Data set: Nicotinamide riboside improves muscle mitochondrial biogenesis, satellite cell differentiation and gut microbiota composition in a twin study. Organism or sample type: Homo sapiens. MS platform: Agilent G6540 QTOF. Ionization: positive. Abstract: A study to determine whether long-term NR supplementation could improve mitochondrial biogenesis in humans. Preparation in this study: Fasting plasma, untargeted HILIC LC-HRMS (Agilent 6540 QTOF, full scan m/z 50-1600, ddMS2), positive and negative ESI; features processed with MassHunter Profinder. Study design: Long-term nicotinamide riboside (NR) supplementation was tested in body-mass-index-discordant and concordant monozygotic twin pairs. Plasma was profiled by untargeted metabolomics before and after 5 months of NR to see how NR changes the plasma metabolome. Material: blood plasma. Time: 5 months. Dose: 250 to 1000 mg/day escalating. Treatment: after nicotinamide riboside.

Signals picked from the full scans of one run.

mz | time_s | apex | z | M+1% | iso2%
146.081 | 387 | 6.8e2 | - | - | -
199.138 | 387 | 6.4e2 | - | - | -
142.097 | 387 | 5.5e2 | - | - | -
703.514 | 387 | 5.3e2 | - | - | -
712.005 | 387 | 5.3e2 | - | - | -
538.539 | 387 | 4.1e2 | - | - | -
1091.950 | 388 | 9.0e2 | - | - | -
114.055 | 388 | 8.4e2 | - | - | -
1404.013 | 388 | 5.6e2 | - | - | -
1063.010 | 388 | 5.1e2 | - | - | -
289.292 | 388 | 4.9e2 | - | - | -
1434.961 | 388 | 4.7e2 | - | - | -
90.935 | 388 | 4.4e2 | - | - | -
746.949 | 388 | 4.3e2 | - | - | -
1422.993 | 388 | 4.3e2 | - | - | -
378.322 | 388 | 3.9e2 | - | - | -
367.991 | 389 | 1.7e3 | - | - | -
1386.046 | 389 | 7.7e2 | - | - | -
1057.016 | 389 | 5.2e2 | - | - | -
1093.955 | 389 | 4.7e2 | - | - | -
875.511 | 389 | 4.4e2 | 2 | 112 | -
1381.026 | 389 | 4.4e2 | - | - | -
689.020 | 389 | 4.2e2 | - | - | -
713.001 | 389 | 1.0e3 | - | - | -
516.102 | 389 | 6.9e2 | - | - | -
786.959 | 389 | 6.1e2 | - | - | -
273.040 | 389 | 5.9e2 | - | - | -
234.012 | 389 | 5.9e2 | - | - | -
125.072 | 389 | 5.8e2 | - | - | -
788.959 | 389 | 4.9e2 | - | - | -
189.087 | 389 | 4.8e2 | - | - | -
1429.007 | 389 | 4.4e2 | - | - | -
232.014 | 390 | 1.1e3 | - | - | -
382.991 | 390 | 6.8e2 | - | - | -
1080.991 | 390 | 4.1e2 | - | - | -
333.299 | 390 | 3.9e2 | - | - | -
109.076 | 390 | 1.1e3 | - | - | -
735.984 | 390 | 8.1e2 | - | - | -
303.027 | 390 | 6.2e2 | - | - | -
152.117 | 390 | 5.9e2 | - | - | -
730.980 | 390 | 5.8e2 | - | - | -
428.336 | 390 | 5.3e2 | - | - | -
729.971 | 390 | 4.1e2 | - | - | -
487.947 | 391 | 1.4e3 | - | - | -
736.990 | 391 | 8.6e2 | 1 | 56 | -
382.995 | 391 | 7.4e2 | - | - | -
1081.989 | 391 | 5.6e2 | - | - | -
702.534 | 391 | 5.2e2 | - | - | -
1427.998 | 391 | 4.8e2 | - | - | -
789.988 | 391 | 4.0e2 | - | - | -
389.973 | 392 | 7.0e2 | - | - | -
150.112 | 392 | 5.0e2 | - | - | -
113.071 | 393 | 2.0e3 | - | - | -
544.094 | 393 | 2.0e3 | - | - | -
868.120 | 393 | 1.5e3 | - | - | -
70.065 | 393 | 1.2e3 | - | - | -
543.088 | 393 | 1.0e3 | - | - | -
890.102 | 393 | 9.7e2 | - | - | -
889.095 | 393 | 9.5e2 | - | - | -
116.069 | 393 | 9.0e2 | - | - | -
566.076 | 393 | 7.0e2 | - | - | -
133.097 | 393 | 5.6e2 | - | - | -
425.368 | 393 | 5.1e2 | - | - | -
141.066 | 393 | 4.2e2 | - | - | -
141.959 | 393 | 4.1e2 | - | - | -
256.176 | 393 | 4.1e2 | - | - | -
115.087 | 394 | 7.1e2 | - | - | -
116.071 | 394 | 7.0e2 | - | - | -
195.149 | 394 | 4.8e2 | - | - | -
103.050 | 394 | 3.9e2 | - | - | -
264.119 | 394 | 2.1e3 | - | - | -
219.098 | 394 | 8.2e2 | - | - | -
144.103 | 394 | 4.6e2 | - | - | -
467.083 | 394 | 4.0e2 | - | - | -
164.092 | 395 | 2.1e3 | - | - | -
199.129 | 395 | 7.6e2 | - | - | -
227.175 | 395 | 7.3e2 | - | - | -
196.061 | 395 | 1.8e3 | - | - | -
439.382 | 395 | 9.0e2 | - | - | -
385.350 | 395 | 4.7e2 | - | - | -
312.362 | 395 | 4.6e2 | - | - | -
384.404 | 395 | 4.3e2 | - | - | -
365.105 | 396 | 5.3e2 | - | - | -
317.055 | 396 | 4.2e2 | - | - | -
325.201 | 396 | 3.9e2 | - | - | -
488.948 | 397 | 4.4e2 | - | - | -
242.221 | 397 | 4.3e2 | - | - | -
162.127 | 397 | 4.1e2 | - | - | -
157.061 | 397 | 8.6e2 | - | - | -
114.055 | 397 | 5.3e2 | - | - | -
195.186 | 397 | 4.5e2 | - | - | -
538.539 | 397 | 4.2e2 | - | - | -
390.980 | 398 | 1.1e3 | - | - | -
226.182 | 398 | 7.4e2 | - | - | -
381.984 | 398 | 5.7e2 | - | - | -
316.317 | 398 | 4.2e2 | - | - | -
364.342 | 399 | 8.7e2 | - | - | -
212.144 | 399 | 7.7e2 | - | - | -
168.123 | 399 | 7.6e2 | - | - | -
182.983 | 399 | 6.4e2 | - | - | -
156.112 | 399 | 4.2e2 | - | - | -
419.997 | 400 | 9.1e2 | - | - | -
351.329 | 400 | 5.3e2 | - | - | -
340.349 | 400 | 4.6e2 | - | - | -
725.985 | 400 | 4.2e2 | - | - | -
384.347 | 400 | 1.0e3 | 1 | 35 | -
571.462 | 400 | 4.3e2 | - | - | -
740.999 | 400 | 4.0e2 | - | - | -
223.989 | 401 | 7.1e2 | - | - | -
746.961 | 401 | 6.0e2 | - | - | -
424.977 | 401 | 4.8e2 | - | - | -
724.983 | 401 | 6.1e2 | - | - | -
162.113 | 401 | 6.0e2 | - | - | -
312.325 | 401 | 4.7e2 | - | - | -
428.336 | 403 | 5.0e2 | - | - | -
398.978 | 403 | 6.8e2 | - | - | -
708.507 | 404 | 5.6e2 | - | - | -
628.498 | 404 | 5.3e2 | - | - | -
571.459 | 404 | 5.1e2 | - | - | -
243.136 | 404 | 5.0e2 | - | - | -
171.077 | 404 | 5.0e2 | - | - | -
421.997 | 404 | 4.9e2 | - | - | -
116.071 | 404 | 4.8e2 | - | - | -
189.088 | 405 | 4.9e2 | - | - | -
709.516 | 405 | 4.8e2 | - | - | -
150.111 | 405 | 4.7e2 | - | - | -
244.192 | 405 | 9.0e2 | - | - | -
423.998 | 405 | 8.4e2 | - | - | -
469.389 | 405 | 5.3e2 | - | - | -
257.221 | 405 | 5.0e2 | - | - | -
333.298 | 405 | 4.6e2 | - | - | -
289.292 | 406 | 5.3e2 | - | - | -
578.963 | 406 | 4.3e2 | - | - | -
203.144 | 406 | 3.9e2 | - | - | -
122.054 | 406 | 9.8e2 | - | - | -
726.983 | 406 | 4.4e2 | - | - | -
308.294 | 407 | 9.2e2 | - | - | -
664.457 | 407 | 8.8e2 | - | - | -
237.233 | 408 | 6.5e2 | - | - | -
111.055 | 408 | 6.0e2 | - | - | -
284.295 | 408 | 1.2e3 | - | - | -
276.196 | 408 | 7.8e2 | - | - | -
145.986 | 408 | 6.5e2 | - | - | -
336.317 | 408 | 5.2e2 | - | - | -
381.986 | 408 | 4.5e2 | - | - | -
185.057 | 409 | 8.1e2 | - | - | -
149.023 | 409 | 6.0e2 | - | - | -
226.162 | 409 | 4.9e2 | - | - | -
272.236 | 409 | 5.7e2 | - | - | -
90.935 | 409 | 4.2e2 | - | - | -
227.175 | 410 | 7.4e2 | - | - | -
226.158 | 410 | 7.3e2 | - | - | -
226.183 | 410 | 5.6e2 | - | - | -
322.282 | 410 | 4.2e2 | - | - | -
537.536 | 411 | 8.3e2 | - | - | -
212.146 | 411 | 6.1e2 | - | - | -
152.118 | 411 | 5.1e2 | - | - | -
195.186 | 411 | 5.0e2 | - | - | -
384.403 | 411 | 4.2e2 | - | - | -
380.334 | 411 | 6.9e2 | - | - | -
112.039 | 411 | 5.0e2 | - | - | -
146.080 | 411 | 4.8e2 | - | - | -
219.098 | 411 | 4.3e2 | - | - | -
137.070 | 411 | 4.3e2 | - | - | -
167.012 | 412 | 8.9e2 | - | - | -
398.977 | 412 | 6.6e2 | - | - | -
125.986 | 412 | 5.7e2 | - | - | -
175.145 | 412 | 1.9e3 | - | - | -
436.340 | 412 | 1.2e3 | - | - | -
208.133 | 412 | 8.4e2 | - | - | -
483.406 | 412 | 6.7e2 | - | - | -
139.050 | 412 | 5.1e2 | - | - | -
282.279 | 412 | 4.6e2 | - | - | -
498.929 | 412 | 4.5e2 | - | - | -
179.127 | 412 | 4.3e2 | - | - | -
420.999 | 413 | 5.3e2 | - | - | -
453.395 | 413 | 4.4e2 | - | - | -
289.294 | 413 | 4.1e2 | - | - | -
423.998 | 413 | 3.9e2 | - | - | -
341.902 | 414 | 5.2e2 | - | - | -
180.087 | 414 | 4.5e2 | - | - | -
571.465 | 414 | 4.0e2 | - | - | -
279.158 | 414 | 3.9e2 | - | - | -
468.967 | 414 | 7.6e2 | - | - | -
485.991 | 414 | 6.0e2 | - | - | -
707.492 | 414 | 5.0e2 | - | - | -
226.179 | 415 | 5.7e2 | - | - | -
325.201 | 415 | 4.6e2 | - | - | -
470.964 | 415 | 3.9e2 | - | - | -
199.130 | 416 | 6.6e2 | - | - | -
272.232 | 416 | 4.0e2 | - | - | -
472.967 | 416 | 3.8e2 | - | - | -
311.312 | 416 | 4.8e2 | - | - | -
322.287 | 416 | 4.6e2 | - | - | -
266.223 | 416 | 4.2e2 | - | - | -
675.673 | 416 | 3.9e2 | - | - | -
134.045 | 417 | 6.6e2 | - | - | -
171.150 | 417 | 5.4e2 | - | - | -
222.113 | 417 | 8.8e2 | - | - | -
145.076 | 417 | 5.7e2 | - | - | -
